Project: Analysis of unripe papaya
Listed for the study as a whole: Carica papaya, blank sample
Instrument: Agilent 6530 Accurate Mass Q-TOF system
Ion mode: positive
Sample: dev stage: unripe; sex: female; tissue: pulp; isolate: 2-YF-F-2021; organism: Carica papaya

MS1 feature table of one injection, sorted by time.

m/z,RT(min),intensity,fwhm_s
228.195,25.89,2.0e3,6
128.021,25.90,1.5e3,10
168.049,25.91,2.5e3,10
205.141,25.91,1.5e3,7
112.007,25.93,2.0e3,32
225.194,25.94,2.7e3,7
182.969,25.94,1.4e3,6
59.051,25.94,1.4e3,6
240.131,25.96,1.5e3,7
163.131,25.97,4.2e3,8
228.192,25.99,1.6e3,3
223.987,25.99,1.7e3,3
117.082,26.02,1.5e3,2
141.945,26.02,3.6e3,1
142.987,26.02,1.8e3,1
125.975,26.03,2.5e3,1
163.116,26.03,3.9e3,1
112.006,26.05,1.4e3,10
111.009,26.05,1.8e3,10
112.004,26.05,1.7e3,2
151.034,26.06,4.4e3,10
410.163,26.09,5.0e3,7
125.986,26.09,3.1e3,10
390.188,26.09,2.5e3,7
433.238,26.09,2.2e3,4
430.202,26.09,1.9e3,5
268.125,26.09,3.0e3,6
141.958,26.10,3.7e3,10
455.153,26.10,2.8e3,6
488.260,26.10,2.4e3,5
447.236,26.10,2.2e3,6
790.375,26.10,2.9e3,4
147.064,26.10,2.8e3,6
129.053,26.10,2.1e3,6
795.329,26.11,2.2e3,4
205.080,26.11,2.0e3,3
487.243,26.11,1.9e3,5
430.206,26.12,1.7e3,2
811.304,26.12,1.8e3,4
178.121,26.13,5.1e3,6
420.226,26.13,2.9e3,7
168.050,26.13,2.4e3,10
143.000,26.14,1.9e3,10
228.195,26.14,1.6e3,10
430.202,26.15,1.5e3,2
84.960,26.17,2.5e3,10
389.150,26.19,1.6e3,3
163.130,26.20,3.5e3,10
127.012,26.22,3.3e3,6
111.000,26.22,1.7e3,7
111.997,26.23,1.7e3,6
223.968,26.23,1.6e3,5
513.198,26.23,1.6e3,3
163.118,26.24,3.8e3,3
168.034,26.24,2.5e3,5
141.945,26.24,3.3e3,7
204.120,26.24,2.9e3,2
142.992,26.24,1.6e3,2
228.175,26.25,1.7e3,4
142.989,26.26,1.6e3,5
125.975,26.27,3.0e3,7
151.034,26.29,4.5e3,1
172.168,26.29,2.4e3,1
112.006,26.29,1.9e3,1
261.108,26.29,2.5e3,1
143.001,26.30,1.5e3,1
84.954,26.32,2.1e3,2
425.134,26.33,1.7e3,5
230.246,26.34,4.5e3,3
228.266,26.35,3.5e3,6
182.967,26.35,1.6e3,3
418.221,26.37,2.2e3,6
228.195,26.37,1.9e3,12
168.049,26.38,2.2e3,12
84.959,26.40,2.7e3,16
143.000,26.40,1.9e3,12
223.987,26.41,1.8e3,12
141.957,26.41,3.7e3,13
205.135,26.41,1.4e3,7
163.130,26.44,4.2e3,12
125.986,26.44,3.1e3,13
171.147,26.44,1.4e3,10
371.324,26.45,4.6e3,5
111.009,26.46,1.6e3,13
151.034,26.48,4.5e3,12
112.006,26.48,1.8e3,7
114.090,26.51,1.5e3,12
141.948,26.54,3.7e3,4
261.090,26.54,2.5e3,3
168.037,26.55,2.2e3,3
111.002,26.55,1.8e3,4
228.178,26.55,1.6e3,2
142.989,26.55,1.6e3,3
513.204,26.55,1.6e3,3
242.266,26.56,1.6e3,2
125.977,26.56,3.1e3,3
418.189,26.56,4.2e3,2
127.014,26.56,3.5e3,4
240.116,26.56,1.7e3,3
114.082,26.56,1.5e3,2
